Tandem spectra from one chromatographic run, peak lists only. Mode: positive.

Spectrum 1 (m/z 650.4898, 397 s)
- VS [>50%]: 283.263
- S [20-50%]: 133.086 / 284.263 / 337.104 / 349.179 / 365.141 / 415.337 / 647.502
- M [5-20%]: 124.074 / 187.028 / 195.124 / 211.116 / 243.147 / 312.261 / 521.266 / 629.478 / 646.488 / 647.401

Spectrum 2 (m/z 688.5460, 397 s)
- VS [>50%]: 133.083 / 177.113 / 283.263 / 605.422 / 606.424 / 671.494
- S [20-50%]: 166.098 / 221.135 / 263.151 / 265.159 / 283.169 / 309.195 / 397.252 / 441.270 / 503.294 / 671.014 / 686.517 / 686.912

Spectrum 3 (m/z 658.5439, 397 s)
- VS [>50%]: 561.398
- S [20-50%]: 133.085 / 283.263 / 562.404 / 641.487
- M [5-20%]: 177.111 / 183.222 / 221.134 / 284.264 / 403.152 / 459.272 / 481.271 / 543.385 / 563.402 / 577.366 / 578.380 / 656.497 / 656.732

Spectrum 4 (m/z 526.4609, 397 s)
- VS [>50%]: 509.407
- S [20-50%]: 327.200 / 510.410
- M [5-20%]: 125.128 / 133.088 / 152.081 / 177.111 / 193.063 / 253.144 / 265.157 / 271.263 / 283.170 / 283.262 / 298.181 / 301.275 / 315.282 / 428.257 / 455.240

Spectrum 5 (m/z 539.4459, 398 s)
- VS [>50%]: 133.086 / 177.112
- S [20-50%]: 213.222 / 221.138 / 257.247 / 301.273 / 327.202 / 371.228
- M [5-20%]: 117.092 / 169.194 / 175.097 / 239.145 / 265.164 / 283.175 / 302.275 / 372.228 / 451.357 / 495.389

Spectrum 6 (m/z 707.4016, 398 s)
- VS [>50%]: 587.412
- S [20-50%]: 283.264 / 606.428
- M [5-20%]: 133.085 / 142.937 / 195.068 / 239.088 / 284.267 / 309.130 / 588.418 / 589.411 / 603.415 / 605.413 / 607.425 / 627.469 / 628.453 / 703.539 / 704.451

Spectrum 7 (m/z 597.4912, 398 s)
- VS [>50%]: 583.441
- S [20-50%]: 173.153 / 177.112
- M [5-20%]: 133.087 / 213.222 / 221.139 / 231.195 / 232.202 / 257.249 / 265.165 / 283.262 / 301.274 / 415.252 / 495.392 / 496.395 / 539.408 / 584.447 / 595.331

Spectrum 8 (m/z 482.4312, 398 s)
- VS [>50%]: 283.176 / 465.378
- S [20-50%]: 133.087 / 177.113 / 221.137 / 239.148 / 466.381
- M [5-20%]: 102.069 / 103.037 / 113.136 / 122.104 / 175.140 / 271.268 / 297.163 / 301.264 / 315.291 / 384.238 / 451.363

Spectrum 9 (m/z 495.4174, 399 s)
- VS [>50%]: 133.086 / 327.203
- S [20-50%]: 177.112 / 213.221 / 221.139 / 257.245 / 301.275 / 451.362
- M [5-20%]: 117.091 / 161.115 / 169.194 / 178.114 / 239.152 / 255.233 / 258.251 / 283.172 / 309.190 / 407.336

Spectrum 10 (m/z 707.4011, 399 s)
- VS [>50%]: 283.264 / 587.415
- S [20-50%]: 177.110 / 284.264 / 354.224 / 437.239 / 588.413 / 606.431 / 607.429 / 627.456 / 628.473 / 703.541
- M [5-20%]: 133.085 / 221.138 / 287.145 / 366.137 / 543.387 / 704.540

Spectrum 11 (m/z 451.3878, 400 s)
- VS [>50%]: 133.085 / 177.111 / 283.175
- S [20-50%]: 134.089 / 169.195 / 213.217 / 257.248 / 407.334
- M [5-20%]: 113.134 / 188.101 / 195.124 / 221.137 / 239.149 / 284.181 / 301.272 / 351.202 / 363.312 / 408.341

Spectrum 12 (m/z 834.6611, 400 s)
- VS [>50%]: 737.504
- S [20-50%]: 283.262 / 738.505
- M [5-20%]: 133.084 / 283.176 / 284.267 / 413.190 / 415.342 / 569.321 / 719.491 / 739.513 / 740.523 / 817.581 / 818.600 / 827.037 / 827.537 / 829.510 / 830.515

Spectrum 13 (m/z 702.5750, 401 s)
- VS [>50%]: 685.505
- S [20-50%]: 133.086 / 283.173 / 283.263 / 686.527 / 697.432
- M [5-20%]: 117.090 / 221.136 / 284.264 / 315.290 / 503.302 / 538.994 / 540.298 / 605.421 / 675.884 / 683.722 / 686.491 / 695.460

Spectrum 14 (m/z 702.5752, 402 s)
- VS [>50%]: 133.085 / 283.264 / 685.510
- S [20-50%]: 177.111 / 284.266 / 686.510 / 694.963
- M [5-20%]: 183.211 / 309.191 / 315.295 / 421.341 / 503.312 / 504.301 / 569.313 / 687.523 / 693.087 / 695.457 / 700.416

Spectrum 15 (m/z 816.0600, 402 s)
- VS [>50%]: 283.263 / 813.536 / 814.039
- S [20-50%]: 133.087 / 814.538
- M [5-20%]: 177.111 / 223.152 / 243.123 / 283.174 / 284.269 / 349.176 / 437.236 / 438.239 / 525.288 / 569.322 / 804.283 / 805.530 / 812.524

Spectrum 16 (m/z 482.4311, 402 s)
- VS [>50%]: 465.377
- S [20-50%]: 133.086 / 283.176 / 466.381
- M [5-20%]: 130.093 / 134.093 / 153.088 / 175.093 / 177.108 / 188.103 / 203.088 / 232.124 / 239.155 / 243.154 / 284.179 / 315.285 / 395.038 / 432.816

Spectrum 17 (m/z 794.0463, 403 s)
- VS [>50%]: 283.263 / 791.524 / 792.027
- S [20-50%]: 133.086 / 284.264 / 790.587 / 791.587 / 792.524
- M [5-20%]: 177.111 / 219.127 / 243.121 / 287.153 / 305.154 / 437.237 / 525.287 / 783.007 / 783.506 / 785.973

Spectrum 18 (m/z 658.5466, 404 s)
- VS [>50%]: 283.262 / 641.484
- S [20-50%]: 133.086 / 177.112 / 459.276 / 642.483
- M [5-20%]: 117.091 / 221.140 / 239.235 / 265.163 / 284.266 / 285.270 / 309.187 / 393.206 / 481.254 / 639.372 / 656.048 / 656.389

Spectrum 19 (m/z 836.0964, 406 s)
- VS [>50%]: 283.263
- S [20-50%]: 133.086 / 284.267
- M [5-20%]: 177.114 / 221.136 / 437.233 / 525.282 / 827.031
- W [<5%]: 134.091 / 161.117 / 243.118 / 331.172 / 419.227 / 543.376 / 569.322 / 653.328 / 830.026 / 833.533

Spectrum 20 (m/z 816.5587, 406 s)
- VS [>50%]: 283.263 / 813.541
- S [20-50%]: 284.265 / 814.039 / 814.539
- M [5-20%]: 133.085 / 177.110 / 285.268 / 481.268 / 525.290 / 526.291 / 805.024 / 807.510 / 808.504 / 815.042
- W [<5%]: 221.140 / 239.150 / 774.967

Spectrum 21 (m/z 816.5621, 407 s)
- VS [>50%]: 283.263
- S [20-50%]: 284.266 / 813.535 / 814.037 / 814.540
- M [5-20%]: 133.085 / 177.113 / 243.126 / 255.231 / 525.293 / 805.027 / 805.530 / 815.037
- W [<5%]: 195.123 / 283.174 / 437.232 / 481.260 / 807.999

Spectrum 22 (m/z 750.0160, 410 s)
- VS [>50%]: 283.264
- S [20-50%]: 284.266 / 747.497 / 748.000
- M [5-20%]: 133.086 / 239.235 / 243.119 / 375.204 / 437.238 / 738.979 / 739.487 / 741.464 / 741.976 / 746.556 / 747.568 / 748.502
- W [<5%]: 349.185 / 481.260

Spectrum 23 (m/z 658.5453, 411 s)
- VS [>50%]: 283.263
- S [20-50%]: 133.087 / 177.112 / 305.163 / 310.278 / 317.706 / 327.199 / 459.285 / 641.482 / 642.490 / 642.920 / 653.409 / 653.912 / 656.699
- M [5-20%]: 312.309 / 331.175 / 638.051 / 656.060

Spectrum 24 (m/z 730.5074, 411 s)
- VS [>50%]: 283.262 / 727.962 / 728.466
- S [20-50%]: 284.266 / 728.965
- M [5-20%]: 133.085 / 177.108 / 239.234 / 333.184 / 393.212 / 481.262 / 499.359 / 705.921 / 719.450 / 726.502 / 726.990 / 727.430 / 728.125

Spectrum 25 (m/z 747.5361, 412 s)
- VS [>50%]: 283.263
- S [20-50%]: 284.267
- M [5-20%]: 133.086 / 217.104 / 239.151 / 283.176 / 305.157 / 499.357 / 738.987 / 739.489
- W [<5%]: 155.072 / 177.111 / 287.147 / 411.301 / 525.285 / 705.920 / 717.416 / 730.475

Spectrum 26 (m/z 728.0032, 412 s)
- VS [>50%]: 283.263
- S [20-50%]: 725.487 / 725.989 / 726.487
- M [5-20%]: 133.086 / 175.094 / 177.113 / 217.107 / 284.264 / 285.267 / 305.156 / 437.239 / 716.971 / 717.472 / 718.458 / 719.453 / 719.958
- W [<5%]: 187.099

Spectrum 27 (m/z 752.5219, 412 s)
- VS [>50%]: 283.263 / 749.976 / 750.477
- S [20-50%]: 284.266 / 750.977
- M [5-20%]: 111.044 / 133.086 / 287.150 / 349.180 / 437.234 / 741.968 / 748.495 / 749.443
- W [<5%]: 155.070 / 239.231 / 481.256 / 708.923 / 749.002

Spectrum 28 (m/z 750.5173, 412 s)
- VS [>50%]: 283.264
- S [20-50%]: 747.499 / 748.000 / 748.501
- M [5-20%]: 133.087 / 177.111 / 284.267 / 285.271 / 738.986 / 739.481 / 741.957 / 749.001
- W [<5%]: 217.103 / 349.182 / 419.231 / 481.248 / 481.272 / 747.565

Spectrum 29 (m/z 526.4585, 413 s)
- VS [>50%]: 327.201 / 509.404
- S [20-50%]: 133.086 / 177.111 / 510.408
- M [5-20%]: 161.114 / 181.194 / 221.134 / 223.147 / 239.143 / 239.235 / 271.262 / 283.173 / 283.267 / 315.291 / 328.203 / 523.972 / 524.318

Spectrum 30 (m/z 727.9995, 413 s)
- VS [>50%]: 283.263
- S [20-50%]: 284.268 / 725.484 / 725.988
- M [5-20%]: 133.088 / 177.110 / 285.268 / 716.976 / 717.472 / 719.947 / 726.488
- W [<5%]: 113.058 / 155.069 / 199.094 / 201.107 / 217.103 / 239.236 / 419.226

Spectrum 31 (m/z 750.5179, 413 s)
- VS [>50%]: 283.263
- S [20-50%]: 284.265 / 747.498 / 748.001
- M [5-20%]: 133.084 / 177.113 / 285.267 / 587.421 / 738.986 / 739.989 / 741.461 / 748.499 / 749.001
- W [<5%]: 221.134 / 239.143 / 437.237 / 708.430 / 741.971

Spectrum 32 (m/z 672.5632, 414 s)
- VS [>50%]: 173.154
- S [20-50%]: 115.111 / 231.197 / 283.264 / 289.235 / 655.500 / 656.508
- M [5-20%]: 117.092 / 137.064 / 174.155 / 175.131 / 234.176 / 239.239 / 251.187 / 265.251 / 284.265 / 290.237 / 309.232

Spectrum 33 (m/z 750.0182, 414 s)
- VS [>50%]: 283.263 / 747.499
- S [20-50%]: 284.265 / 748.000 / 748.503
- M [5-20%]: 131.072 / 133.086 / 177.113 / 738.982 / 739.482 / 746.564 / 747.563
- W [<5%]: 113.062 / 166.088 / 285.273 / 587.410 / 675.463 / 741.964

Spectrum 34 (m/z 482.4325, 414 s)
- VS [>50%]: 283.175 / 465.377
- M [5-20%]: 133.085 / 177.114 / 183.210 / 195.117 / 271.261 / 284.181 / 399.310 / 400.314 / 466.379
- W [<5%]: 141.109 / 191.142 / 218.029 / 236.121 / 282.865 / 295.222 / 377.338

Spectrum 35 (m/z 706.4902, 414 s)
- VS [>50%]: 283.262
- S [20-50%]: 177.111 / 703.475 / 703.539 / 703.974
- M [5-20%]: 133.085 / 219.120 / 284.264 / 309.277 / 481.258 / 694.958 / 695.460 / 697.432 / 697.937 / 702.543 / 704.477 / 704.548 / 704.732

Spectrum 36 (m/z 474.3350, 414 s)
- VS [>50%]: 377.326
- S [20-50%]: 378.327
- M [5-20%]: 93.067 / 97.072 / 109.104 / 166.055 / 187.104 / 195.125 / 219.123 / 227.243 / 256.804 / 283.268 / 315.187 / 329.208 / 394.350 / 410.462 / 455.342 / 471.338

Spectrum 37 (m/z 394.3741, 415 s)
- VS [>50%]: 195.122 / 377.326
- M [5-20%]: 99.124 / 133.087 / 151.105 / 177.113 / 196.128 / 350.295 / 378.332 / 379.322
- W [<5%]: 93.069 / 113.977 / 117.091 / 155.112 / 197.131 / 271.270 / 317.263 / 337.101

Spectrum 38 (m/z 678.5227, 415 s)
- VS [>50%]: 283.263
- S [20-50%]: 284.269 / 337.103 / 672.948 / 674.527
- M [5-20%]: 173.157 / 177.113 / 178.115 / 209.119 / 212.134 / 224.128 / 273.162 / 311.287 / 365.138 / 371.230 / 671.076 / 673.453 / 676.531

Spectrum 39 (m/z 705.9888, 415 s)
- VS [>50%]: 283.263 / 703.470 / 703.970
- S [20-50%]: 133.087 / 284.266 / 702.535 / 703.547 / 704.476
- M [5-20%]: 134.090 / 281.252 / 311.296 / 393.215 / 525.279 / 629.692 / 655.434 / 694.954 / 697.446 / 697.946

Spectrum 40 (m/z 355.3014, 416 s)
- VS [>50%]: 155.179 / 313.283
- S [20-50%]: 215.113 / 245.224 / 263.226 / 331.294

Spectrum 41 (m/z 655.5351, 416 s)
- VS [>50%]: 115.112 / 173.153 / 641.487
- S [20-50%]: 174.157 / 175.133 / 231.195 / 283.264 / 289.235 / 365.128 / 642.485 / 650.935
- M [5-20%]: 133.087 / 157.122 / 233.176 / 267.270 / 347.278 / 425.320 / 543.389

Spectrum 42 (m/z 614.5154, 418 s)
- VS [>50%]: 283.263 / 597.457
- S [20-50%]: 146.095 / 161.117 / 177.117 / 190.119 / 218.121 / 221.139 / 255.227 / 264.951 / 311.289 / 337.096 / 343.221 / 415.248 / 573.850 / 598.465 / 599.445 / 609.320

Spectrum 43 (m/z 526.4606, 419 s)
- VS [>50%]: 509.406
- S [20-50%]: 327.201 / 510.410
- M [5-20%]: 133.088 / 162.118 / 177.111 / 183.211 / 217.188 / 221.138 / 265.164 / 271.261 / 315.287 / 328.207 / 443.330 / 444.342 / 445.344 / 465.385 / 511.408

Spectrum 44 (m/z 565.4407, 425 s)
- VS [>50%]: 133.087 / 556.897 / 557.399
- S [20-50%]: 102.071 / 117.093 / 297.280 / 334.976 / 406.445 / 410.922 / 426.306 / 462.831 / 496.329 / 516.854 / 546.912 / 556.415 / 559.881 / 560.334 / 561.029

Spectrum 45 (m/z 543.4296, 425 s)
- VS [>50%]: 534.880
- S [20-50%]: 177.110 / 328.274 / 533.700 / 535.387 / 535.890 / 537.872
- M [5-20%]: 124.076 / 155.100 / 270.720 / 273.185 / 306.154 / 318.699 / 417.030 / 437.278 / 502.322 / 532.047 / 537.288

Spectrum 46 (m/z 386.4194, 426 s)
- VS [>50%]: 368.387
- M [5-20%]: 118.093 / 122.104 / 153.125 / 163.078 / 177.145 / 192.903 / 221.223 / 238.913 / 267.153 / 273.051 / 275.860 / 318.865 / 324.367 / 333.348 / 360.867 / 369.395 / 371.079

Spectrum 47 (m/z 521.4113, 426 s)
- VS [>50%]: 133.087 / 512.872 / 513.376 / 513.873
- S [20-50%]: 102.067 / 303.114 / 470.859 / 475.295 / 504.373 / 515.349 / 516.859 / 518.347 / 519.026
- M [5-20%]: 115.071 / 147.116 / 211.058 / 377.217 / 518.827

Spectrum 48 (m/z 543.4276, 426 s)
- VS [>50%]: 177.108 / 534.879 / 535.386
- S [20-50%]: 90.063 / 149.124 / 175.131 / 221.138 / 265.900 / 326.267 / 390.287 / 437.869 / 507.289 / 532.389 / 532.887 / 537.355 / 539.013 / 540.411 / 541.366

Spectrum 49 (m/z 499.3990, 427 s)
- VS [>50%]: 490.859
- S [20-50%]: 491.360 / 491.857 / 493.336 / 493.838
- M [5-20%]: 111.073 / 133.084 / 141.116 / 142.088 / 146.095 / 327.759 / 330.249 / 371.792 / 392.753 / 450.822 / 451.319 / 468.855 / 489.351

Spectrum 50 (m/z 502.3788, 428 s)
- VS [>50%]: 490.858 / 491.359 / 493.338 / 499.373 / 499.875
- S [20-50%]: 133.087 / 276.157 / 491.861 / 492.380 / 493.835 / 500.381
- M [5-20%]: 144.081 / 176.102 / 177.114 / 222.141 / 393.246 / 451.320 / 494.360

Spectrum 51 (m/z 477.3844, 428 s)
- VS [>50%]: 468.843 / 469.344 / 471.324
- S [20-50%]: 469.846 / 471.825
- M [5-20%]: 102.065 / 133.085 / 166.091 / 177.114 / 199.124 / 317.709 / 362.224 / 371.240 / 428.805 / 459.274 / 460.338 / 460.842 / 470.356

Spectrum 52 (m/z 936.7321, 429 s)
- VS [>50%]: 134.087 / 199.090 / 820.940 / 837.640 / 839.566 / 840.577
- S [20-50%]: 131.072 / 255.233 / 257.841 / 312.298 / 314.880 / 326.271 / 525.295 / 699.180 / 845.952 / 871.499 / 897.575 / 919.652

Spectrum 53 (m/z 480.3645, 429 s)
- VS [>50%]: 373.214 / 468.843 / 469.344 / 469.846 / 471.323 / 471.824 / 477.861
- S [20-50%]: 133.084 / 177.113 / 221.136 / 472.826 / 477.356 / 478.364
- M [5-20%]: 232.125 / 308.237 / 320.180 / 429.299 / 470.363

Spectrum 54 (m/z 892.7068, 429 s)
- VS [>50%]: 875.632
- S [20-50%]: 177.115 / 274.142 / 279.120 / 285.277 / 311.291 / 463.250 / 493.798 / 525.284 / 607.622 / 699.380 / 772.421 / 876.641 / 885.570 / 886.091 / 887.069 / 888.076 / 891.047

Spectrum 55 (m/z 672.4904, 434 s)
- VS [>50%]: 283.264
- M [5-20%]: 133.088 / 284.267 / 311.294 / 312.296 / 663.936 / 663.992 / 669.448 / 669.670
- W [<5%]: 177.110 / 199.096 / 212.137 / 219.126 / 338.106 / 390.432 / 490.834 / 670.123 / 670.415

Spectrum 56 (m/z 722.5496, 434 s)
- VS [>50%]: 283.265 / 311.295 / 331.173 / 711.448 / 718.559 / 719.008
- S [20-50%]: 95.084 / 146.093 / 257.078 / 261.127 / 313.299 / 386.256 / 410.193 / 691.071 / 695.705 / 701.550 / 718.953 / 720.960

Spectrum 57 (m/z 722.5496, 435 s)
- VS [>50%]: 283.264 / 284.265 / 311.295
- S [20-50%]: 131.072 / 133.086 / 160.129 / 231.197 / 245.114 / 253.109 / 263.184 / 282.193 / 337.108 / 428.237 / 711.440 / 711.961 / 715.120 / 715.444 / 718.564

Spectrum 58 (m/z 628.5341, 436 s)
- VS [>50%]: 283.264
- S [20-50%]: 284.266 / 611.472 / 619.917
- M [5-20%]: 133.086 / 177.112 / 221.140 / 285.278 / 311.294 / 415.258 / 612.474 / 620.415 / 620.914 / 622.388 / 622.893 / 623.391
- W [<5%]: 613.491 / 621.419

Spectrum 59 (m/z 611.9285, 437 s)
- VS [>50%]: 283.263 / 608.892 / 609.393
- S [20-50%]: 284.266 / 609.895 / 610.392
- M [5-20%]: 99.042 / 133.088 / 221.136 / 239.150 / 285.265 / 311.292 / 391.187 / 479.240 / 558.325 / 600.378 / 600.886 / 601.379

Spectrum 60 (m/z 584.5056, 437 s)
- VS [>50%]: 283.263
- S [20-50%]: 567.446
- M [5-20%]: 133.085 / 177.113 / 284.266 / 371.227 / 568.449 / 575.890 / 578.366
- W [<5%]: 221.138 / 285.272 / 309.192 / 329.304 / 393.204 / 412.788 / 569.445 / 576.387 / 578.864

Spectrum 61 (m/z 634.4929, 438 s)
- VS [>50%]: 283.263
- S [20-50%]: 311.294 / 312.297 / 627.400 / 632.918
- M [5-20%]: 133.083 / 188.109 / 218.162 / 219.120 / 243.154 / 265.163 / 284.263 / 343.206 / 393.794 / 563.377 / 569.323 / 624.426 / 631.402

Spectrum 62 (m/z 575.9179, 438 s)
- VS [>50%]: 283.262
- S [20-50%]: 284.267
- M [5-20%]: 129.054 / 133.090 / 177.114 / 285.281 / 311.291 / 328.019 / 337.700 / 415.349 / 525.359 / 568.353 / 572.838 / 573.321 / 573.359 / 573.398 / 574.037 / 574.359

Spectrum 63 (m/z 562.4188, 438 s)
- VS [>50%]: 283.264
- S [20-50%]: 284.268 / 553.874
- M [5-20%]: 133.086 / 554.377 / 556.354 / 556.855
- W [<5%]: 109.102 / 111.044 / 155.067 / 177.113 / 259.113 / 391.192 / 503.361 / 554.876 / 555.382 / 557.356 / 557.858

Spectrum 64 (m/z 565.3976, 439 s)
- VS [>50%]: 283.264
- S [20-50%]: 284.267 / 562.388 / 562.889
- M [5-20%]: 133.086 / 553.873 / 554.375 / 554.876 / 556.354 / 556.857 / 563.391 / 563.889
- W [<5%]: 111.046 / 283.009 / 285.157 / 285.268 / 435.216 / 557.360

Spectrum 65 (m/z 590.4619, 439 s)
- VS [>50%]: 283.263 / 284.265
- S [20-50%]: 221.133 / 274.136 / 311.296 / 578.874 / 579.369 / 585.029 / 586.875 / 587.379 / 588.482
- M [5-20%]: 133.083 / 252.130 / 264.151 / 267.263 / 566.302 / 578.358 / 580.900

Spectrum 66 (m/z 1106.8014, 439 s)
- VS [>50%]: 283.263
- M [5-20%]: 284.267 / 1089.702 / 1091.700
- W [<5%]: 109.100 / 135.118 / 155.075 / 175.116 / 215.898 / 221.135 / 285.270 / 384.238 / 471.236 / 599.281 / 693.761 / 801.411 / 826.344 / 915.642

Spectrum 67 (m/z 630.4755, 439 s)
- VS [>50%]: 283.263 / 311.295
- S [20-50%]: 284.266 / 628.500
- M [5-20%]: 133.083 / 146.099 / 312.297 / 523.277 / 580.991 / 621.931 / 622.437 / 624.425 / 624.902 / 625.416 / 625.754 / 626.087 / 627.058 / 627.406

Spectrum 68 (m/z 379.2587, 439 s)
- VS [>50%]: 250.086
- S [20-50%]: 203.073 / 204.080 / 232.075
- M [5-20%]: 104.051 / 105.035 / 165.067 / 177.075 / 180.076 / 186.118 / 187.883 / 195.079 / 205.080 / 206.082 / 209.064 / 213.218 / 222.085 / 251.087

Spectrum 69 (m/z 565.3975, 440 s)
- VS [>50%]: 283.263
- S [20-50%]: 284.266 / 562.387 / 562.889
- M [5-20%]: 305.155 / 553.875 / 554.379 / 555.386 / 556.353 / 556.853 / 563.387 / 563.888
- W [<5%]: 111.043 / 133.085 / 177.115 / 283.312 / 391.178 / 435.221

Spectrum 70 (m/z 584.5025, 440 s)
- VS [>50%]: 283.263
- S [20-50%]: 567.447
- M [5-20%]: 133.086 / 177.110 / 221.140 / 265.167 / 283.174 / 284.267 / 295.693 / 311.291 / 371.228 / 406.256 / 568.448 / 575.884 / 577.894 / 578.403
- W [<5%]: 127.149 / 215.141

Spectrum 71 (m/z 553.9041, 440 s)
- VS [>50%]: 283.264
- S [20-50%]: 551.346
- M [5-20%]: 177.111 / 256.929 / 282.300 / 284.265 / 311.296 / 318.177 / 346.906 / 431.799 / 542.323 / 542.837 / 544.710 / 546.228 / 550.845 / 551.808 / 551.986 / 552.346

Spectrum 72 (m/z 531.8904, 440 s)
- VS [>50%]: 283.262
- S [20-50%]: 284.268
- M [5-20%]: 133.087 / 177.114 / 375.034 / 391.796 / 434.799 / 518.971 / 520.803 / 523.847 / 523.943 / 528.842 / 529.305 / 530.025
- W [<5%]: 302.681 / 307.173 / 325.818 / 352.808

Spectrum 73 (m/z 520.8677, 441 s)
- VS [>50%]: 283.263
- S [20-50%]: 509.847 / 512.326 / 518.361 / 518.863
- M [5-20%]: 284.267 / 510.350 / 512.830 / 519.367
- W [<5%]: 99.045 / 111.044 / 133.087 / 285.271 / 307.177 / 391.190 / 510.853 / 511.349 / 513.325

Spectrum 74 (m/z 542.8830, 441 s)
- VS [>50%]: 283.263
- S [20-50%]: 284.266 / 531.859 / 540.373 / 540.446 / 540.878
- M [5-20%]: 133.085 / 285.270 / 524.422 / 532.359 / 532.870 / 533.359 / 534.340 / 534.841 / 535.338 / 541.379
- W [<5%]: 177.116 / 311.294

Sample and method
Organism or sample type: Homo sapiens
MS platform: maXis
Study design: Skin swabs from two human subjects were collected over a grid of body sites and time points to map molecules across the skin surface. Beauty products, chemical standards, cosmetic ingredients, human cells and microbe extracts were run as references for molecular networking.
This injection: material: skin swab
Title: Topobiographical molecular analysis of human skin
